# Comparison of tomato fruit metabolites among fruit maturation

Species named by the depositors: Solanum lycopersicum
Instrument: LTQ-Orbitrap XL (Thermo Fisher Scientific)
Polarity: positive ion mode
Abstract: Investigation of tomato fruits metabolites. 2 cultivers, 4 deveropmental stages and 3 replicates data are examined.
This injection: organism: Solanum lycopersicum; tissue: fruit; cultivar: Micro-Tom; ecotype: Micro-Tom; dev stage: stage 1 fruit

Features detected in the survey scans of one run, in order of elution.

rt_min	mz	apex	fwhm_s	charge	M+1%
14.32	309.004	7.5e4	541	-	-
14.32	104.071	6.8e4	11	-	-
14.32	265.023	6.5e4	55	-	-
14.32	216.123	6.2e4	11	-	-
14.32	414.045	5.6e4	11	-	-
14.32	146.081	5.2e4	9	-	-
14.32	214.107	4.9e4	16	-	-
14.32	238.071	4.6e4	11	-	-
14.32	325.113	4.4e4	7	-	-
14.32	200.044	4.4e4	7	-	-
14.32	231.106	4.3e4	9	-	-
14.32	236.092	3.7e4	11	-	-
14.32	118.086	3.6e4	11	-	-
14.32	186.076	3.6e4	14	-	-
14.32	136.062	3.3e4	11	-	-
14.32	577.583	3.2e4	9	-	-
14.32	160.097	3.1e4	14	-	-
14.35	369.118	2.1e5	14	1	16
14.35	177.055	8.7e4	12	-	-
14.38	243.123	2.7e5	14	1	11
14.38	225.112	1.1e5	14	-	-
14.38	366.212	7.1e4	12	-	-
14.38	556.204	5.9e4	9	-	-
14.38	207.102	5.4e4	14	-	-
14.38	394.243	5.0e4	18	-	-
14.38	376.233	4.9e4	360	-	-
14.38	502.228	4.8e4	11	-	-
14.38	187.133	4.6e4	16	-	-
14.38	335.184	4.1e4	9	-	-
14.38	522.182	3.7e4	11	-	-
14.38	405.175	3.4e4	11	-	-
14.38	349.186	3.1e4	9	-	-
14.41	304.175	5.0e4	187	-	-
14.41	669.361	4.6e4	12	-	-
14.44	276.180	4.4e4	82	-	-
14.47	582.276	5.9e4	21	-	-
14.47	249.206	3.5e4	222	-	-
14.47	384.223	3.4e4	11	-	-
14.50	682.255	3.4e4	9	-	-
14.53	1146.754	4.3e4	136	-	-
